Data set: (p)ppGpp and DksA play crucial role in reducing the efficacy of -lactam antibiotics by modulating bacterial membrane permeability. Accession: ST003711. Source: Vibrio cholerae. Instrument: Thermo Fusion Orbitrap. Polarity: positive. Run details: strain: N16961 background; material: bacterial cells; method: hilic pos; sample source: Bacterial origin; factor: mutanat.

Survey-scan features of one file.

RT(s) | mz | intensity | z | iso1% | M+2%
363 | 193.1183 | 3.2e4 | - | - | -
363 | 344.1567 | 3.2e4 | - | - | -
363 | 545.2358 | 2.8e4 | - | - | -
363 | 285.1081 | 2.7e4 | - | - | -
363 | 399.1279 | 2.4e4 | - | - | -
363 | 234.1085 | 2.2e4 | - | - | -
363 | 290.9433 | 2.2e4 | - | - | -
363 | 512.2468 | 2.1e4 | - | - | -
363 | 251.0697 | 2.0e4 | - | - | -
363 | 398.2036 | 2.0e4 | - | - | -
363 | 331.1612 | 2.0e4 | - | - | -
363 | 358.1013 | 1.9e4 | - | - | -
363 | 203.0811 | 1.9e4 | - | - | -
363 | 192.1594 | 1.8e4 | - | - | -
363 | 377.0334 | 1.8e4 | - | - | -
363 | 361.1719 | 1.7e4 | - | - | -
363 | 328.1615 | 1.1e4 | - | - | -
365 | 131.0340 | 1.0e5 | - | - | -
365 | 525.1829 | 9.4e4 | - | - | -
365 | 375.1147 | 8.3e4 | - | - | -
365 | 457.1120 | 7.5e4 | - | - | -
365 | 290.1347 | 7.4e4 | - | - | -
365 | 563.1388 | 7.3e4 | - | - | -
365 | 147.5831 | 7.1e4 | - | - | -
365 | 148.5401 | 6.8e4 | - | - | -
365 | 344.1818 | 4.9e4 | - | - | -
365 | 384.1878 | 4.5e4 | - | - | -
365 | 289.1507 | 4.1e4 | - | - | -
365 | 258.1449 | 3.9e4 | - | - | -
365 | 131.0469 | 3.5e4 | - | - | -
365 | 257.0534 | 3.5e4 | - | - | -
365 | 227.0339 | 3.0e4 | - | - | -
365 | 288.1555 | 3.0e4 | - | - | -
365 | 681.8916 | 2.9e4 | - | - | -
365 | 590.0903 | 2.3e4 | - | - | -
365 | 226.0823 | 1.9e4 | - | - | -
365 | 260.0878 | 1.7e4 | - | - | -
365 | 174.0761 | 1.7e4 | - | - | -
365 | 442.9655 | 1.7e4 | - | - | -
365 | 176.0917 | 1.7e4 | - | - | -
365 | 391.2844 | 1.6e4 | - | - | -
365 | 338.0748 | 1.6e4 | - | - | -
365 | 415.2189 | 1.5e4 | - | - | -
365 | 222.1125 | 1.3e4 | - | - | -
365 | 174.1278 | 1.3e4 | - | - | -
365 | 417.1982 | 1.0e4 | - | - | -
365 | 180.0768 | 1.0e4 | - | - | -
367 | 880.1896 | 1.1e5 | 1 | 45 | -
367 | 148.0380 | 1.1e5 | - | - | -
367 | 262.1034 | 5.1e4 | - | - | -
367 | 312.1078 | 5.0e4 | - | - | -
367 | 146.0812 | 4.9e4 | - | - | -
367 | 132.0768 | 4.9e4 | - | - | -
367 | 240.0979 | 4.4e4 | - | - | -
367 | 148.0843 | 4.4e4 | - | - | -
367 | 476.1876 | 4.1e4 | - | - | -
367 | 207.0975 | 4.0e4 | - | - | -
367 | 213.0983 | 3.6e4 | - | - | -
367 | 85.0285 | 3.4e4 | - | - | -
367 | 322.2952 | 3.3e4 | - | - | -
367 | 354.1773 | 3.1e4 | - | - | -
367 | 261.1194 | 3.0e4 | - | - | -
367 | 277.1394 | 3.0e4 | - | - | -
367 | 315.1088 | 2.8e4 | - | - | -
367 | 177.0870 | 2.8e4 | - | - | -
367 | 370.1722 | 2.6e4 | - | - | -
367 | 316.1504 | 2.2e4 | - | - | -
367 | 284.1352 | 2.1e4 | - | - | -
367 | 263.1238 | 2.0e4 | - | - | -
367 | 275.1249 | 1.9e4 | - | - | -
367 | 300.1191 | 1.9e4 | - | - | -
367 | 130.0316 | 1.8e4 | - | - | -
367 | 285.0983 | 1.6e4 | - | - | -
367 | 320.1454 | 1.5e4 | - | - | -
367 | 117.0660 | 1.1e4 | - | - | -
369 | 253.1295 | 7.8e4 | 1 | 17 | -
369 | 422.0361 | 6.5e4 | - | - | -
369 | 846.3128 | 5.9e4 | - | - | -
369 | 162.1125 | 5.8e4 | - | - | -
369 | 314.0749 | 5.7e4 | - | - | -
369 | 74.0602 | 5.6e4 | - | - | -
369 | 320.0741 | 4.8e4 | - | - | -
369 | 157.0609 | 4.6e4 | - | - | -
369 | 134.0449 | 4.4e4 | - | - | -
369 | 148.1660 | 4.2e4 | - | - | -
369 | 729.2305 | 4.0e4 | - | - | -
369 | 233.1132 | 3.7e4 | - | - | -
369 | 307.1055 | 3.3e4 | - | - | -
369 | 344.0855 | 3.1e4 | - | - | -
369 | 766.1827 | 2.9e4 | - | - | -
369 | 201.0870 | 2.6e4 | - | - | -
369 | 347.1561 | 2.5e4 | - | - | -
369 | 304.1504 | 2.3e4 | - | - | -
369 | 274.1398 | 2.3e4 | - | - | -
369 | 187.0713 | 2.2e4 | - | - | -
369 | 306.0754 | 2.2e4 | - | - | -
369 | 455.2252 | 2.1e4 | - | - | -
369 | 203.0856 | 1.4e4 | - | - | -
369 | 259.2268 | 1.2e4 | - | - | -
370 | 382.1721 | 1.0e5 | - | - | -
370 | 213.1234 | 9.9e4 | - | - | -
370 | 386.0263 | 9.2e4 | - | - | -
370 | 620.1001 | 8.0e4 | - | - | -
370 | 288.1666 | 7.5e4 | - | - | -
370 | 730.2432 | 7.4e4 | 1 | 37 | -
370 | 246.9171 | 5.2e4 | - | - | -
370 | 449.1168 | 5.1e4 | - | - | -
370 | 378.0800 | 5.0e4 | - | - | -
370 | 315.0798 | 4.8e4 | - | - | -
370 | 424.1844 | 4.8e4 | - | - | -
370 | 737.3198 | 4.7e4 | - | - | -
370 | 158.0812 | 4.2e4 | - | - | -
370 | 210.9768 | 3.9e4 | - | - | -
370 | 144.0656 | 3.7e4 | - | - | -
370 | 259.0925 | 3.7e4 | - | - | -
370 | 291.1187 | 3.6e4 | - | - | -
370 | 325.1129 | 2.9e4 | - | - | -
370 | 349.0674 | 2.5e4 | - | - | -
370 | 689.1215 | 2.3e4 | - | - | -
370 | 621.8419 | 2.3e4 | - | - | -
370 | 315.1663 | 2.2e4 | - | - | -
370 | 230.9431 | 2.1e4 | - | - | -
370 | 302.1347 | 1.8e4 | - | - | -
370 | 342.1408 | 1.6e4 | - | - | -
370 | 556.0248 | 1.5e4 | - | - | -
370 | 558.0401 | 1.3e4 | - | - | -
370 | 347.0251 | 1.1e4 | - | - | -
372 | 146.0924 | 6.8e4 | - | - | -
372 | 353.0147 | 6.6e4 | - | - | -
372 | 716.2634 | 5.5e4 | - | - | -
372 | 649.2462 | 5.0e4 | - | - | -
372 | 132.0656 | 4.9e4 | - | - | -
372 | 666.2828 | 4.5e4 | - | - | -
372 | 129.0659 | 4.4e4 | - | - | -
372 | 345.2497 | 4.1e4 | - | - | -
372 | 336.1401 | 3.6e4 | - | - | -
372 | 362.9990 | 3.3e4 | - | - | -
372 | 410.1687 | 2.8e4 | - | - | -
372 | 396.0804 | 2.3e4 | - | - | -
372 | 205.0819 | 2.2e4 | - | - | -
372 | 342.0699 | 2.2e4 | - | - | -
372 | 194.1023 | 2.1e4 | - | - | -
372 | 418.9307 | 2.0e4 | - | - | -
372 | 266.0884 | 1.9e4 | - | - | -
372 | 887.1268 | 1.8e4 | - | - | -
372 | 555.0624 | 1.6e4 | - | - | -
372 | 364.1351 | 1.3e4 | - | - | -
372 | 112.8958 | 1.1e4 | - | - | -
374 | 231.0264 | 9.1e4 | - | - | -
374 | 186.0761 | 8.5e4 | - | - | -
374 | 288.2030 | 7.8e4 | - | - | -
374 | 640.0452 | 7.7e4 | - | - | -
374 | 97.0285 | 6.5e4 | - | - | -
374 | 138.0550 | 5.0e4 | - | - | -
374 | 248.9327 | 4.4e4 | - | - | -
374 | 515.3189 | 3.4e4 | - | - | -
374 | 195.0053 | 3.1e4 | - | - | -
374 | 76.0394 | 3.1e4 | - | - | -
374 | 476.9363 | 3.0e4 | - | - | -
374 | 403.0402 | 2.8e4 | - | - | -
374 | 331.0453 | 2.5e4 | - | - | -
374 | 478.9519 | 2.5e4 | - | - | -
374 | 536.9575 | 2.3e4 | - | - | -
374 | 522.0716 | 2.2e4 | - | - | -
374 | 168.0655 | 2.1e4 | - | - | -
374 | 387.0103 | 1.8e4 | - | - | -
374 | 616.0454 | 1.8e4 | - | - | -
374 | 377.9754 | 1.7e4 | - | - | -
374 | 234.9172 | 1.4e4 | - | - | -
374 | 342.1661 | 1.3e4 | - | - | -
374 | 149.0267 | 1.2e4 | - | - | -
374 | 734.2743 | 1.1e4 | - | - | -
376 | 189.1346 | 9.5e4 | - | - | -
376 | 213.0158 | 7.6e4 | - | - | -
376 | 306.9382 | 7.3e4 | - | - | -
376 | 302.0636 | 6.7e4 | - | - | -
376 | 360.0691 | 6.5e4 | - | - | -
376 | 284.0530 | 4.8e4 | - | - | -
376 | 248.0530 | 4.5e4 | - | - | -
376 | 253.0084 | 3.5e4 | - | - | -
376 | 428.0368 | 2.9e4 | - | - | -
376 | 308.0642 | 2.5e4 | - | - | -
376 | 290.9643 | 2.5e4 | - | - | -
376 | 116.0108 | 2.1e4 | - | - | -
376 | 284.1605 | 2.0e4 | - | - | -
376 | 720.2585 | 1.6e4 | - | - | -
376 | 248.0319 | 1.5e4 | - | - | -
376 | 308.9364 | 1.1e4 | - | - | -
376 | 371.2165 | 1.1e4 | - | - | -
376 | 171.1128 | 7.6e3 | - | - | -
376 | 208.1333 | 6.9e3 | - | - | -
377 | 86.0602 | 9.0e4 | - | - | -
377 | 112.0506 | 8.2e4 | - | - | -
377 | 606.0845 | 3.3e4 | - | - | -
377 | 566.9679 | 3.2e4 | - | - | -
377 | 529.0120 | 3.2e4 | - | - | -
377 | 322.1245 | 2.5e4 | - | - | -
377 | 148.0734 | 2.4e4 | - | - | -
377 | 101.0710 | 2.1e4 | - | - | -
377 | 417.2457 | 1.6e4 | - | - | -
377 | 246.0374 | 1.6e4 | - | - | -
377 | 229.0108 | 1.4e4 | - | - | -
377 | 506.9471 | 1.1e4 | - | - | -
377 | 562.0932 | 9.4e3 | - | - | -
379 | 106.0500 | 1.1e5 | - | - | -
379 | 283.0190 | 9.5e4 | - | - | -
379 | 336.9488 | 7.5e4 | - | - | -
379 | 329.0035 | 7.2e4 | - | - | -
379 | 237.0159 | 6.7e4 | - | - | -
379 | 219.0053 | 6.3e4 | - | - | -
379 | 226.1550 | 6.2e4 | - | - | -
379 | 402.0212 | 4.9e4 | - | - | -
379 | 428.0718 | 4.7e4 | - | - | -
379 | 596.9787 | 3.2e4 | - | - | -
379 | 403.2301 | 3.2e4 | - | - | -
379 | 301.1507 | 3.0e4 | - | - | -
379 | 373.1065 | 2.9e4 | - | - | -
379 | 503.0563 | 2.6e4 | - | - | -
379 | 346.0412 | 2.6e4 | - | - | -
379 | 320.9749 | 2.5e4 | - | - | -
379 | 145.0496 | 2.3e4 | - | - | -
379 | 491.0564 | 2.1e4 | - | - | -
379 | 408.0903 | 2.1e4 | - | - | -
379 | 308.0742 | 2.0e4 | - | - | -
379 | 297.2173 | 1.9e4 | - | - | -
379 | 433.0509 | 1.7e4 | - | - | -
379 | 220.0482 | 1.5e4 | - | - | -
379 | 174.0873 | 1.5e4 | - | - | -
379 | 543.0488 | 1.4e4 | - | - | -
379 | 581.0050 | 1.4e4 | - | - | -
379 | 313.0296 | 1.3e4 | - | - | -
379 | 338.9470 | 1.0e4 | - | - | -
379 | 86.0966 | 6.9e3 | - | - | -
381 | 268.0850 | 8.4e4 | - | - | -
381 | 556.3216 | 8.3e4 | 2 | 72 | -
381 | 258.1101 | 8.1e4 | - | - | -
381 | 175.1077 | 6.4e4 | - | - | -
381 | 539.1151 | 5.7e4 | - | - | -
381 | 559.0227 | 5.6e4 | - | - | -
381 | 223.0825 | 4.4e4 | - | - | -
381 | 393.0905 | 4.0e4 | - | - | -
381 | 551.1954 | 3.7e4 | - | - | -
381 | 366.0796 | 3.5e4 | - | - | -
381 | 230.1135 | 3.4e4 | - | - | -
381 | 651.1153 | 3.0e4 | - | - | -
381 | 227.1390 | 2.7e4 | - | - | -
381 | 87.0554 | 2.6e4 | - | - | -
381 | 460.2516 | 2.0e4 | - | - | -
381 | 152.0568 | 1.8e4 | - | - | -
381 | 556.1381 | 1.8e4 | - | - | -
381 | 484.0382 | 1.7e4 | - | - | -
381 | 116.0343 | 1.6e4 | - | - | -
381 | 517.1194 | 1.6e4 | - | - | -
381 | 157.0972 | 1.5e4 | - | - | -
381 | 589.0336 | 1.4e4 | - | - | -
381 | 474.2676 | 1.4e4 | - | - | -
381 | 144.9822 | 1.4e4 | - | - | -
381 | 259.0214 | 1.2e4 | - | - | -
381 | 190.9574 | 1.1e4 | - | - | -
381 | 434.3128 | 8.9e3 | - | - | -
381 | 367.2381 | 7.6e3 | - | - | -
381 | 487.2189 | 7.6e3 | - | - | -
383 | 498.0750 | 5.8e4 | - | - | -
383 | 168.0768 | 5.7e4 | - | - | -
383 | 453.1011 | 4.8e4 | - | - | -
383 | 567.0522 | 4.2e4 | - | - | -
383 | 291.0476 | 4.1e4 | - | - | -
383 | 260.1969 | 4.1e4 | - | - | -
383 | 552.0049 | 4.0e4 | - | - | -
383 | 506.1036 | 3.9e4 | - | - | -
383 | 217.0605 | 3.5e4 | - | - | -
383 | 579.1213 | 3.5e4 | - | - | -
383 | 260.0530 | 3.5e4 | - | - | -
383 | 665.0288 | 3.3e4 | - | - | -
383 | 774.0786 | 3.1e4 | - | - | -
383 | 205.1183 | 2.3e4 | - | - | -
383 | 446.0824 | 2.2e4 | - | - | -
383 | 551.3043 | 2.0e4 | - | - | -
383 | 200.0318 | 2.0e4 | - | - | -
383 | 113.0710 | 1.8e4 | - | - | -
383 | 551.0777 | 1.8e4 | - | - | -
383 | 375.2348 | 1.6e4 | - | - | -
383 | 544.0597 | 1.6e4 | - | - | -
383 | 649.9820 | 1.6e4 | - | - | -
383 | 389.2396 | 1.4e4 | - | - | -
383 | 194.1468 | 1.4e4 | - | - | -
383 | 115.0867 | 1.3e4 | - | - | -
383 | 276.0480 | 1.2e4 | - | - | -
383 | 533.2569 | 1.1e4 | - | - | -
383 | 241.0109 | 1.1e4 | - | - | -
383 | 747.9587 | 1.0e4 | - | - | -
383 | 427.3784 | 8.7e3 | - | - | -
384 | 291.9749 | 9.9e4 | - | - | -
384 | 469.0751 | 9.9e4 | - | - | -
384 | 110.0714 | 4.8e4 | - | - | -
384 | 108.0557 | 3.3e4 | - | - | -
384 | 389.2145 | 3.1e4 | - | - | -
384 | 507.0311 | 2.2e4 | - | - | -
384 | 214.0589 | 1.4e4 | - | - | -
384 | 293.9731 | 1.3e4 | - | - | -
384 | 589.1055 | 1.3e4 | - | - | -
384 | 347.2291 | 1.2e4 | - | - | -
384 | 184.0370 | 1.1e4 | - | - | -
384 | 225.1962 | 9.3e3 | - | - | -
384 | 218.9842 | 7.1e3 | - | - | -
386 | 246.1085 | 4.5e4 | - | - | -
386 | 389.9519 | 4.0e4 | - | - | -
386 | 375.2239 | 3.5e4 | - | - | -
386 | 276.0010 | 3.4e4 | - | - | -
386 | 487.9287 | 3.2e4 | - | - | -
386 | 585.9061 | 2.5e4 | - | - | -
386 | 623.8618 | 1.9e4 | - | - | -
386 | 471.9549 | 1.7e4 | - | - | -
386 | 373.9779 | 1.7e4 | - | - | -
386 | 525.8848 | 1.5e4 | - | - | -
388 | 500.1754 | 1.1e5 | 1 | 20 | -
388 | 111.0554 | 8.8e4 | - | - | -
388 | 434.9258 | 5.6e4 | - | - | -
388 | 266.1057 | 4.3e4 | - | - | -
388 | 418.9518 | 2.9e4 | - | - | -
388 | 413.1643 | 2.5e4 | - | - | -
388 | 329.0859 | 2.3e4 | - | - | -
388 | 484.2015 | 2.0e4 | - | - | -
388 | 417.1981 | 1.9e4 | - | - | -
388 | 441.1110 | 1.9e4 | - | - | -
388 | 536.1655 | 1.6e4 | - | - | -
388 | 668.8356 | 1.3e4 | - | - | -
388 | 554.8845 | 1.1e4 | - | - | -
388 | 382.0757 | 9.9e3 | - | - | -
388 | 436.9238 | 9.4e3 | - | - | -
388 | 361.2446 | 9.3e3 | - | - | -
388 | 282.2217 | 8.6e3 | - | - | -
390 | 250.2013 | 5.7e4 | 1 | 17 | -
390 | 272.8729 | 4.0e4 | - | - | -
390 | 490.8087 | 3.2e4 | - | - | -
390 | 465.0513 | 3.0e4 | - | - | -
390 | 525.2600 | 2.8e4 | - | - | -
390 | 180.0867 | 2.5e4 | - | - | -
390 | 246.1271 | 2.4e4 | - | - | -
390 | 472.8817 | 2.2e4 | - | - | -
390 | 230.0424 | 1.9e4 | - | - | -
390 | 570.8588 | 1.8e4 | - | - | -
390 | 565.0713 | 1.6e4 | - | - | -
390 | 370.8498 | 1.5e4 | - | - | -
390 | 508.7805 | 1.3e4 | - | - | -
390 | 429.0914 | 1.2e4 | - | - | -
390 | 378.9594 | 1.1e4 | - | - | -
390 | 322.9929 | 9.0e3 | - | - | -
390 | 706.7916 | 8.7e3 | - | - | -
390 | 139.1230 | 8.6e3 | - | - | -
390 | 237.9788 | 8.4e3 | - | - | -
390 | 514.8924 | 6.7e3 | - | - | -
390 | 353.2225 | 6.7e3 | - | - | -
390 | 306.2428 | 5.8e3 | - | - | -
392 | 358.1012 | 6.6e4 | - | - | -
392 | 506.7827 | 5.4e4 | - | - | -
392 | 528.7647 | 5.3e4 | - | - | -
392 | 264.0900 | 5.1e4 | - | - | -
392 | 408.8057 | 4.4e4 | - | - | -
392 | 246.0795 | 3.8e4 | - | - | -
392 | 308.2432 | 3.4e4 | 1 | 24 | -
392 | 392.8317 | 2.7e4 | - | - | -
392 | 256.8989 | 2.6e4 | - | - | -
392 | 680.6717 | 2.2e4 | - | - | -
392 | 357.2497 | 1.9e4 | - | - | -
392 | 642.7157 | 1.6e4 | - | - | -
392 | 512.7907 | 1.6e4 | - | - | -
392 | 626.7420 | 1.6e4 | - | - | -
392 | 339.1552 | 1.6e4 | - | - | -
392 | 456.9077 | 1.4e4 | - | - | -
392 | 360.9782 | 1.3e4 | - | - | -
392 | 778.6487 | 1.3e4 | - | - | -
392 | 169.1336 | 1.3e4 | - | - | -
392 | 404.9152 | 9.4e3 | - | - | -
392 | 740.6925 | 9.4e3 | - | - | -
392 | 666.6959 | 8.2e3 | - | - | -
392 | 221.1384 | 8.1e3 | - | - | -
392 | 252.1806 | 7.7e3 | - | - | -
392 | 376.8579 | 7.6e3 | - | - | -
392 | 384.8655 | 7.4e3 | - | - | -
392 | 275.9347 | 7.2e3 | - | - | -
392 | 99.0806 | 6.9e3 | - | - | -
392 | 341.0036 | 6.5e3 | - | - | -
393 | 158.9220 | 8.8e4 | - | - | -
393 | 544.7387 | 6.6e4 | - | - | -
393 | 416.9152 | 4.6e4 | - | - | -
393 | 312.8269 | 4.0e4 | - | - | -
393 | 278.8809 | 3.5e4 | - | - | -
393 | 664.6979 | 2.4e4 | - | - | -
393 | 414.8137 | 2.3e4 | - | - | -
393 | 546.7363 | 2.3e4 | - | - | -
393 | 762.6745 | 1.4e4 | - | - | -
393 | 530.7624 | 1.3e4 | - | - | -
393 | 280.0967 | 1.1e4 | - | - | -
393 | 800.6308 | 1.1e4 | - | - | -
393 | 686.6795 | 1.1e4 | - | - | -
393 | 292.8182 | 1.1e4 | - | - | -
393 | 290.1711 | 1.0e4 | - | - | -
393 | 584.6926 | 1.0e4 | - | - | -
393 | 648.7237 | 9.7e3 | - | - | -
